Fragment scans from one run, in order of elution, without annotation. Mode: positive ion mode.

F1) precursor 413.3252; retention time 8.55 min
125.0109:14 163.0167:19 184.0738:18 319.1947:13 337.2029:107 339.2208:32 355.2152:16 359.2536:15 365.2373:14 413.3237:1000

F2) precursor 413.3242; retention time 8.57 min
125.0010:39 163.0156:43 319.1965:63 337.2079:130 338.2084:41 413.3261:1000

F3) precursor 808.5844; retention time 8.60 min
146.9818:209 184.0736:1000 185.0776:55 603.5354:71 604.5425:32 623.5013:36 625.5192:116 626.5266:56 627.5295:29 749.5120:136 750.5090:59 751.5165:21 806.5672:113 808.5811:229

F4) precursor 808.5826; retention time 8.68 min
86.0977:21 146.9825:205 184.0739:1000 185.0766:59 603.5358:48 604.5385:21 623.5066:21 625.5151:126 626.5215:52 627.5336:34 747.4967:22 749.5106:97 750.5126:56 806.5692:139 808.5821:204

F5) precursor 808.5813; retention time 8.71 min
86.0983:28 146.9829:185 184.0736:1000 185.0775:78 601.5150:24 603.5316:42 604.5415:36 623.5007:32 625.5186:107 626.5200:53 627.5361:37 749.5099:151 750.5125:74 751.5205:25 806.5700:133 808.5845:252

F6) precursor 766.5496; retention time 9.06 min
146.9827:44 184.0737:1000 185.0764:54 339.2893:67 340.2939:28 625.5190:284 626.5231:124 627.5297:38 705.4825:22 707.4955:24 764.5579:52

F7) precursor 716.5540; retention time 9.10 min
184.0737:1000 185.0772:55 337.2759:28 575.5034:260 576.5084:111 577.5160:45 714.5450:33 716.5579:67

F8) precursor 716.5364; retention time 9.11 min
184.0738:1000 185.0758:40 337.2724:33 575.5026:284 576.5068:123 577.5101:30 714.5474:42

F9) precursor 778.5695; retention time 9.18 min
124.9998:22 146.9823:102 184.0737:1000 185.0764:44 294.3135:23 307.2999:48 387.2890:243 388.2937:93 389.3052:145 390.3084:33 392.2916:57 573.4932:24 595.4684:52 596.4757:25 597.4878:21 637.5580:32 639.5728:20 719.4622:52 720.4646:24

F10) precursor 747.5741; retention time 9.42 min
184.0734:1000 185.0766:129 186.0780:41 279.2672:24 361.2746:101 362.2762:22 364.2624:27 387.2899:154 388.2938:25 390.2769:21 603.5323:54 604.5365:26 605.5486:39 609.5245:27 744.5845:53

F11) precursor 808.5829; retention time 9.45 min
86.0977:49 124.9998:22 146.9819:463 164.9946:21 184.0738:1000 185.0778:62 387.2857:23 465.2372:21 603.5381:145 604.5383:72 623.5059:32 625.5172:314 626.5187:139 627.5298:54 746.4832:26 747.4921:25 749.5086:358 750.5129:187 751.5223:40 805.5603:24 806.5683:87 808.5842:608

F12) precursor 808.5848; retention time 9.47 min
86.0977:32 146.9816:397 164.9930:26 184.0737:1000 185.0774:62 465.2375:21 603.5361:135 604.5408:53 623.4966:30 625.5177:260 626.5208:139 627.5261:64 747.4952:27 749.5104:289 750.5127:137 751.5195:40 805.5579:28 806.5680:116 808.5823:583

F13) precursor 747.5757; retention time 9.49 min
184.0736:1000 185.0768:129 186.0781:44 279.2683:32 361.2741:145 362.2791:28 364.2614:40 387.2900:280 388.2932:53 390.2753:28 603.5323:49 605.5519:42 609.5247:44 744.5828:58 745.5892:23

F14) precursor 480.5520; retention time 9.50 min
85.0301:41 478.5350:37 480.5505:1000

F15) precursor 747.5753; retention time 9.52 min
184.0735:1000 185.0769:134 186.0781:41 279.2688:34 361.2742:131 362.2778:22 364.2635:43 387.2902:269 388.2947:54 390.2780:27 603.5322:48 604.5390:22 605.5491:39 609.5240:42 744.5840:65 745.5922:26

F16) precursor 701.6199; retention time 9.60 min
97.1020:21 124.9999:25 135.1192:21 184.0734:1000 185.0763:62 265.2538:23 266.2868:25 279.2687:47 311.2591:34 337.2759:39 339.2892:474 340.2942:106 355.3002:30 364.2622:62 384.3279:245 385.3305:67 401.3518:121 402.3559:42 561.5248:49 665.6006:74 666.6039:39

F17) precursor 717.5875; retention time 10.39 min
125.0015:21 184.0736:1000 185.0782:52 293.2847:25 337.2730:111 338.2777:39 339.2896:104 378.2754:28

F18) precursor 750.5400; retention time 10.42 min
120.9677:26 121.1011:22 146.9801:45 164.0082:49 184.0736:1000 185.0779:118 186.0778:60 279.2693:21 292.3015:21 307.3012:23 359.2576:38 361.2743:49 363.2904:438 364.2937:69 389.3086:28 390.2766:50 392.2922:32 585.5296:21 611.5420:69 612.5396:28 613.5553:24 691.4718:22 693.4832:25 695.4608:29 705.4842:50 706.4952:20 747.5862:26 748.5261:53

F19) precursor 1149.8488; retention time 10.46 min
146.9825:74 184.0735:1000 185.0778:64 198.0901:21 575.4995:26 597.4834:65 598.4899:30 599.5015:34 721.4796:119 722.4824:65 723.4910:54 724.4985:28 758.5724:376 759.5715:155 760.5825:184 761.5840:61 762.5952:21 766.5726:27 780.5527:556 781.5598:215 782.5674:190 783.5734:73 784.5709:26

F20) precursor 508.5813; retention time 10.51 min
184.0759:46 506.5639:118 508.5829:1000

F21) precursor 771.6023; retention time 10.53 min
184.0735:1000 185.0766:112 186.0783:32 203.1794:35 330.2783:34 341.3061:184 342.3083:49 627.5356:507 628.5391:298 629.5421:71 768.5815:56 769.5889:22

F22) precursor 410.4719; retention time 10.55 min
86.0977:81 102.0917:36 125.0008:64 142.9990:64 163.0174:94 174.9934:59 184.0731:144 187.0038:47 189.0086:42 203.0082:33 410.4727:1000

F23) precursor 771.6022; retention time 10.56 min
184.0734:1000 185.0768:127 186.0776:38 203.1790:31 267.2694:20 330.2788:26 341.3051:151 342.3087:36 627.5344:466 628.5374:255 629.5420:67 768.5832:63 769.5876:21

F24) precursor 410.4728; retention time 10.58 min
86.0980:46 124.9973:31 157.0165:29 163.0161:46 167.0001:23 170.9921:26 174.9917:50 184.0745:79 185.0096:23 189.0058:57 190.9998:30 198.9930:26 203.0179:22 242.2862:32 339.1591:35 410.4733:1000

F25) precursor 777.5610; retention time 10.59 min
86.0969:63 109.1019:30 146.9820:1000 164.9923:48 184.0731:935 185.0760:51 239.2373:33 385.2744:153 386.2757:50 387.2872:37 392.2910:41 441.2359:21 465.2364:53 575.5042:397 576.5063:88 577.5191:94 597.4870:724 598.4914:195 599.4991:145 635.5393:21 641.5872:39 719.5003:24 721.4791:748 722.4823:256 723.4896:153 724.4895:27 774.6031:45 777.5565:22

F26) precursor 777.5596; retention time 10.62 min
86.0977:114 146.9818:944 164.9918:50 184.0735:1000 185.0767:72 239.2350:23 385.2736:136 386.2755:34 387.2874:39 392.2927:33 465.2395:55 478.3275:26 502.3293:22 575.5033:363 576.5062:87 577.5189:115 597.4866:741 598.4916:177 599.4985:169 637.5506:29 641.5874:44 721.4778:770 722.4820:209 723.4922:184 724.4883:23 774.5990:46 775.6010:33 777.5596:23

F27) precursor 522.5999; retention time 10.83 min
184.0739:95 270.3170:26 381.3251:11 520.5820:78 522.5979:1000

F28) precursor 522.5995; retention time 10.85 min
184.0728:103 270.3151:28 520.5802:71 522.5977:1000

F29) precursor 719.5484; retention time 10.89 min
95.0879:37 109.1030:50 184.0733:1000 185.0764:76 265.2497:40 308.3002:46 339.2878:164 340.2987:48 577.5205:882 578.5217:367 579.5237:116 717.5534:35

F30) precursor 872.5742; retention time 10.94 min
184.0699:61 200.1214:27 206.1380:27 283.9931:54 417.2509:31 418.2387:24 475.2856:42 533.3318:37 591.3652:62 649.4175:46 707.4526:45 758.5586:37 760.5962:27 765.4970:55 806.5611:53 870.0999:39 870.5962:34 872.5784:1000

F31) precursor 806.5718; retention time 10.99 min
86.0991:88 146.9831:541 164.9901:30 184.0729:1000 185.0784:68 265.2502:37 467.2572:38 478.3203:33 601.5229:149 602.5204:47 603.5305:54 623.5003:410 624.5013:204 625.5121:180 745.4688:33 747.4914:396 748.4994:188 749.5095:125 750.4971:42 803.5604:34 804.5179:39 804.5742:60 806.5684:612

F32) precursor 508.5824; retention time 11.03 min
270.3140:40 492.5531:29 506.5325:148 508.5807:1000

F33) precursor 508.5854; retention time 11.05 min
492.5483:31 506.5327:169 508.5824:1000

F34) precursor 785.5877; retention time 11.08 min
86.0979:22 146.9823:122 184.0734:1000 185.0757:63 577.5192:35 599.4982:45 600.5067:28 723.4944:70 724.4970:31 729.4816:62 782.5632:108 783.5706:54 785.5896:53

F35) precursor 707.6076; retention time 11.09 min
184.0726:39 705.4481:20 705.5042:22 705.5898:111 707.6050:1000

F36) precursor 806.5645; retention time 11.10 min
86.0976:47 146.9819:723 147.9848:38 184.0738:1000 185.0795:40 502.3344:54 601.5172:146 602.5204:58 603.5298:78 604.5362:42 623.4988:286 624.5069:160 625.5182:73 745.4459:36 747.4927:369 748.4951:168 749.5017:126 750.5062:47 804.5567:39 806.5706:538

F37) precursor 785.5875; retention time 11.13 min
146.9817:139 184.0736:1000 185.0761:65 577.5201:47 599.5011:58 600.5071:28 605.4922:20 723.4940:57 724.5005:32 729.4795:65 782.5653:117 783.5706:68 785.5896:45

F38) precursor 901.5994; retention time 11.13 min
87.0459:62 184.0704:49 229.1413:34 305.9830:86 475.2832:44 533.3293:34 591.3780:38 649.4156:52 897.7524:33 901.5975:1000

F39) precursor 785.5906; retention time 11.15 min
146.9818:134 184.0734:1000 185.0777:53 577.5232:40 599.4996:67 600.5024:29 723.4929:53 724.4950:22 729.4812:79 730.4856:21 782.5665:104 783.5729:65 785.5847:35

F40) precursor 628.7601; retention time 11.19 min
255.2504:60 467.8252:65 585.5387:51 621.4156:56 628.7557:1000

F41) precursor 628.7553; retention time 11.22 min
269.2511:49 283.2644:55 409.2669:62 628.7595:1000

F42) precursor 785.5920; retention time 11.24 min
86.0978:24 146.9817:179 184.0736:1000 185.0771:59 577.5203:49 599.5007:65 600.5060:21 723.4913:81 724.4990:44 729.4846:77 730.4857:27 782.5684:152 783.5718:71 785.5875:52

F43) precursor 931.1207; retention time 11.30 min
87.0483:37 184.0761:144 200.1216:38 417.2478:50 475.2880:40 591.3741:59 649.4075:52 650.4257:33 707.4572:28 760.5778:66 762.5103:28 782.5761:27 823.5364:29 928.6343:46 929.1372:29 931.1223:1000

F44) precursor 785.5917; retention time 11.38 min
146.9822:199 184.0731:1000 185.0764:58 577.5188:60 578.5210:26 599.4988:89 600.5042:41 605.4907:22 723.4923:100 724.5010:50 729.4869:100 730.4861:34 782.5637:173 783.5719:93 785.5856:49

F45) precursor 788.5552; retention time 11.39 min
86.0972:22 125.0013:26 146.9816:100 184.0736:1000 185.0766:75 279.2702:29 605.4915:42 729.4851:128 730.4892:68 731.5000:22 785.5859:44 786.5993:49 788.5533:111

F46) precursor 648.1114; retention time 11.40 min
252.2690:56 264.2684:1000 265.2706:78 282.2809:206 283.2835:55 337.1141:42 409.2636:57 539.8573:50 632.6241:84 633.6417:55 645.5470:86 646.5487:86 648.1046:849

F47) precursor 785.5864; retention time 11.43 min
86.0968:25 146.9825:242 184.0735:1000 185.0772:69 577.5175:71 578.5172:23 599.4974:83 600.5019:30 723.4920:117 724.4988:61 729.4848:113 730.4871:25 782.5637:143 783.5675:95 783.8736:21 785.5794:51

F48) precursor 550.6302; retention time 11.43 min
115.9648:25 117.9585:28 550.6293:1000

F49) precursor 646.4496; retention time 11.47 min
252.2672:160 264.2684:1000 265.2706:82 282.2789:175 337.1082:95 389.2464:72 394.2502:104 447.2917:108 481.3192:104 632.0952:76 632.4210:118 632.6389:80

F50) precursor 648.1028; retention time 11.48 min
175.1312:37 252.2675:151 264.2688:969 265.2747:175 282.2781:159 282.3182:39 337.1056:125 452.2910:38 467.3037:39 505.3349:38 621.4176:36 632.0854:42 632.4192:54 632.6249:66 645.5464:144 648.1031:1000

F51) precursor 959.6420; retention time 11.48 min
157.1222:39 200.1147:33 417.2470:46 475.2907:50 533.3268:32 563.3575:30 591.3709:60 649.4144:109 650.4078:34 707.4619:36 765.4991:37 788.5571:44 789.5173:30 789.5556:36 939.6296:39 957.1562:67 957.6624:35 959.6373:1000

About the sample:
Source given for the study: food metagenome
Mass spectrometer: maXis
Preparation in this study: Standard ethanol extraction; C18 reversed-phase UHPLC; Bruker maXis Impact Q-TOF, positive polarity data-dependent MS/MS.
Extract: ethanol
Method: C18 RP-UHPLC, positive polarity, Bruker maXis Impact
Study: GFOP - Food - Plate5 meat
Repository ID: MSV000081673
